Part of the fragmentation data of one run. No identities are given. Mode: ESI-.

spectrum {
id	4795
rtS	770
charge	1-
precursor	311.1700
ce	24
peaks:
[183.0129, 1]
[311.1696, 100]
}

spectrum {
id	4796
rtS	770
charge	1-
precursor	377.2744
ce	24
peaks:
[92.0746, 100]
[155.9409, 90]
[184.8878, 98]
[222.2484, 87]
[313.9186, 90]
[314.2794, 85]
[332.6936, 89]
}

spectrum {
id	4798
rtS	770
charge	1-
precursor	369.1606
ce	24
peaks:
[61.9870, 100]
[68.1018, 24]
[69.9225, 23]
[243.0375, 27]
[311.1706, 80]
[328.9990, 29]
}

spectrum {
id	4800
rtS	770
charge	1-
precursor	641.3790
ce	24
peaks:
[50.9274, 23]
[92.0761, 33]
[103.9685, 28]
[112.0470, 27]
[432.7812, 38]
[463.2735, 100]
}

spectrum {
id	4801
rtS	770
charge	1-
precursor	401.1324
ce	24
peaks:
[61.9870, 21]
[92.0746, 26]
[146.1546, 16]
[146.9654, 33]
[184.0712, 15]
[194.9632, 16]
[269.0341, 100]
[270.0363, 28]
[310.8042, 16]
[337.2533, 18]
}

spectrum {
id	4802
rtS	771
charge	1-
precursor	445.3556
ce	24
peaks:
[61.9870, 44]
[123.8411, 28]
[142.8462, 31]
[146.9654, 35]
[278.0372, 26]
[290.8417, 30]
[445.3550, 100]
}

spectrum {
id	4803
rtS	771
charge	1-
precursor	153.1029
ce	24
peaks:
[59.0125, 64]
[65.9972, 36]
[67.0287, 33]
[81.0445, 100]
[83.0238, 32]
[92.0732, 48]
[95.0602, 51]
[98.0800, 28]
[151.0389, 36]
[153.1032, 57]
}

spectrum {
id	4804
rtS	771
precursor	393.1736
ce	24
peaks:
[59.0125, 100]
[60.0158, 4]
[61.9870, 10]
[311.1699, 14]
[325.1846, 23]
[326.1896, 5]
}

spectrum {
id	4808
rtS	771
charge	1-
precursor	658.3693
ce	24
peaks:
[61.9870, 100]
[92.0761, 16]
[113.0285, 6]
[148.9056, 6]
[202.2193, 7]
[210.1456, 7]
[290.1556, 7]
[376.0093, 7]
[427.6918, 6]
}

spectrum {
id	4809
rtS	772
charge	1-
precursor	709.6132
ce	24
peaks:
[61.8941, 5]
[61.9871, 100]
[91.0903, 6]
[92.0726, 13]
[131.0458, 6]
[202.0555, 8]
[688.8496, 7]
}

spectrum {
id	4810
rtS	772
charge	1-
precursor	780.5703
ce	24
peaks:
[61.9871, 100]
[112.1121, 9]
[144.8478, 9]
[162.0162, 10]
[168.1918, 11]
[330.0938, 10]
[386.2443, 12]
[760.7878, 11]
}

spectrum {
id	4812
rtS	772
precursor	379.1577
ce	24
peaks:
[50.9937, 6]
[61.9871, 7]
[160.1171, 9]
[297.1538, 20]
[311.1707, 100]
[312.1724, 12]
[326.2565, 7]
}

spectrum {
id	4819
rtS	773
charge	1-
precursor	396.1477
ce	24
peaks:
[61.9871, 34]
[84.0454, 8]
[92.0738, 9]
[146.8304, 7]
[311.1695, 100]
[312.1736, 20]
[313.1702, 7]
[339.2017, 15]
[396.1462, 8]
}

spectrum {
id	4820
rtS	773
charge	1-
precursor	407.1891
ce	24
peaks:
[76.0273, 11]
[92.0764, 21]
[117.0186, 12]
[129.9753, 12]
[173.0375, 14]
[325.1849, 100]
[339.2017, 99]
[340.2063, 28]
}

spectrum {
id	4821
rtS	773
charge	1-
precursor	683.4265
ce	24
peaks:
[90.0269, 10]
[92.0736, 17]
[99.9558, 11]
[471.2527, 12]
[505.3219, 100]
[506.3248, 40]
[540.8355, 12]
[637.4156, 27]
}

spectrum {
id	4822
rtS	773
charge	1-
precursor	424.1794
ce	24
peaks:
[61.0485, 11]
[61.9870, 39]
[83.0490, 11]
[92.0709, 13]
[92.0760, 25]
[157.8305, 11]
[247.8376, 10]
[300.7520, 12]
[339.2007, 100]
[340.2043, 33]
}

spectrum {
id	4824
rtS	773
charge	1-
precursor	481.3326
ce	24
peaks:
[61.9869, 100]
[105.9695, 35]
[146.9654, 65]
[167.0220, 35]
}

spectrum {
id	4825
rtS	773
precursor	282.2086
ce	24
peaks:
[61.9867, 23]
[66.0563, 14]
[97.0158, 33]
[97.9987, 16]
[264.1972, 45]
[279.8607, 17]
[280.1459, 19]
[282.2102, 100]
}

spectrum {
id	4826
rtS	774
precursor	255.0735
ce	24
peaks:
[253.2176, 100]
}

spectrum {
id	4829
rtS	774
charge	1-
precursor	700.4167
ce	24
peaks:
[61.9871, 100]
[66.8988, 5]
[85.9456, 5]
[92.0713, 6]
[92.0765, 8]
[241.8421, 5]
[255.2343, 8]
[388.3286, 6]
[506.3247, 7]
[577.2697, 5]
[600.9918, 6]
}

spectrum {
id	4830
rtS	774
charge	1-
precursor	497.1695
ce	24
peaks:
[61.9869, 16]
[92.0759, 27]
[98.0371, 12]
[129.1141, 11]
[146.9661, 17]
[171.9826, 18]
[200.0185, 13]
[251.9078, 13]
[361.0833, 15]
[373.4181, 13]
[497.1692, 100]
}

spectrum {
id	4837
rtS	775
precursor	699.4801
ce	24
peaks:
[57.9584, 7]
[61.9871, 100]
[66.9746, 6]
[84.1205, 7]
[334.2422, 7]
[463.2937, 8]
[506.3213, 9]
[507.3308, 8]
[642.1380, 9]
[651.5945, 7]
[699.4761, 33]
}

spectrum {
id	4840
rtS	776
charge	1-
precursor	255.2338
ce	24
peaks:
[253.2177, 2]
[255.2335, 100]
}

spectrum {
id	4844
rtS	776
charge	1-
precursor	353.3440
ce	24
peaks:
[61.9869, 19]
[85.0845, 11]
[92.0726, 15]
[98.9488, 12]
[120.8390, 12]
[146.9651, 14]
[281.2460, 15]
[287.8518, 15]
[347.9925, 12]
[353.3422, 100]
}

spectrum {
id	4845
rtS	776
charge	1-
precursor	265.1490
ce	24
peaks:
[51.8949, 7]
[61.9869, 24]
[91.0846, 8]
[92.0721, 9]
[96.9590, 12]
[111.8899, 8]
[112.9845, 12]
[265.1481, 100]
}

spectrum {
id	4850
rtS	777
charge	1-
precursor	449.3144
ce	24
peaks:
[61.9869, 100]
[76.8783, 56]
[81.0969, 59]
[92.0746, 75]
[145.9215, 75]
[148.9503, 81]
[169.9039, 73]
[255.1884, 75]
[257.8368, 71]
[447.1382, 69]
}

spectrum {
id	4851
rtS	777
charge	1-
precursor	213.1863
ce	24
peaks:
[59.0125, 18]
[61.9870, 62]
[83.0235, 10]
[124.9576, 20]
[167.8721, 17]
[168.9898, 12]
[180.0331, 16]
[180.8576, 19]
[197.9912, 16]
[213.1859, 100]
}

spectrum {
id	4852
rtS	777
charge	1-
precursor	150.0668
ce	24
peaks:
[57.0270, 27]
[57.9744, 28]
[61.9870, 98]
[63.9912, 59]
[65.0131, 80]
[65.9971, 65]
[83.0238, 100]
[90.9221, 45]
[92.0244, 64]
[92.0717, 41]
[92.0767, 48]
[108.8985, 60]
[136.0154, 66]
[150.0663, 45]
}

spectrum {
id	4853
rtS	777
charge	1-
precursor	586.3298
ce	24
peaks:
[56.0529, 10]
[61.9871, 100]
[91.9498, 10]
[255.2355, 15]
[264.0194, 11]
[370.1622, 13]
}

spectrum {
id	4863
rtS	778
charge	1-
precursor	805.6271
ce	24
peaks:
[92.0738, 13]
[92.0795, 9]
[154.8380, 11]
[231.8197, 10]
[240.2482, 10]
[255.2321, 12]
[302.3541, 12]
[326.1327, 11]
[375.0494, 10]
[423.2378, 11]
[449.5164, 10]
[627.5237, 100]
[628.5202, 32]
[633.0179, 13]
[759.6141, 44]
[760.6249, 14]
}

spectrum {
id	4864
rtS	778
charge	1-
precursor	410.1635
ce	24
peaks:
[53.0357, 7]
[61.9870, 18]
[70.8787, 7]
[127.9861, 7]
[325.1858, 100]
[326.1888, 28]
[340.1999, 10]
}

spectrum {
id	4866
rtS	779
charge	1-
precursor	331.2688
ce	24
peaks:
[92.0714, 27]
[92.0764, 32]
[202.9266, 17]
[331.2686, 100]
}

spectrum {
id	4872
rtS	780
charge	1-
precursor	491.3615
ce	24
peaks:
[61.9871, 57]
[78.8964, 51]
[83.0135, 59]
[92.0736, 100]
[197.0979, 64]
[325.1854, 69]
}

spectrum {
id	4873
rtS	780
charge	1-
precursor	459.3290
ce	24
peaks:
[51.0373, 5]
[61.9870, 4]
[65.0028, 2]
[79.0160, 3]
[84.9060, 3]
[115.9196, 3]
[237.8266, 3]
[459.3285, 100]
}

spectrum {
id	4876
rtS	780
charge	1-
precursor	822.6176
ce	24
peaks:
[61.9870, 100]
[72.9409, 4]
[80.0816, 3]
[92.0734, 6]
[161.1842, 4]
[638.3165, 5]
[762.8380, 4]
}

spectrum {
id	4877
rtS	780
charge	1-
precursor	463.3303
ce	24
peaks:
[59.0125, 100]
[61.8973, 14]
[61.9869, 58]
[92.0752, 12]
[108.1142, 11]
[311.1703, 16]
[461.3355, 13]
}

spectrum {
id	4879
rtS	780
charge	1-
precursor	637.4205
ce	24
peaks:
[51.0783, 28]
[52.9340, 24]
[61.9871, 32]
[72.0035, 27]
[362.2450, 32]
[417.3479, 35]
[483.4298, 34]
[505.3218, 100]
[506.3189, 40]
[611.7758, 37]
}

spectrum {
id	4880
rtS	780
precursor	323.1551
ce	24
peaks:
[61.9869, 38]
[99.8503, 18]
[138.1227, 22]
[191.0573, 33]
[255.2351, 27]
[288.8088, 20]
[302.3483, 20]
[305.0642, 22]
[323.1528, 100]
}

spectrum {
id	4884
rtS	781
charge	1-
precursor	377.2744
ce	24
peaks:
[56.0046, 64]
[61.9869, 100]
[73.0688, 79]
[86.0574, 57]
[87.9474, 69]
[121.8465, 75]
[141.9003, 76]
[146.9652, 77]
[268.1269, 69]
}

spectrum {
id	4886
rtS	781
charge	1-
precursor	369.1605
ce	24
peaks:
[51.9672, 28]
[61.9869, 87]
[106.1373, 28]
[108.8709, 25]
[183.0975, 30]
[195.8184, 28]
[301.3153, 33]
[311.1703, 100]
[350.9305, 29]
}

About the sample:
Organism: Homo sapiens
Acquired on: Thermo Q Exactive Orbitrap
Material: cultured cells
Strain: K562
Genotype: IFITM3 overexpression
Run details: group: K562 Oe-IFITM3; chromatography: Reversed phase; ACQUITY UPLC HSS T3 (150 x 2.1mm,1.8um)
Data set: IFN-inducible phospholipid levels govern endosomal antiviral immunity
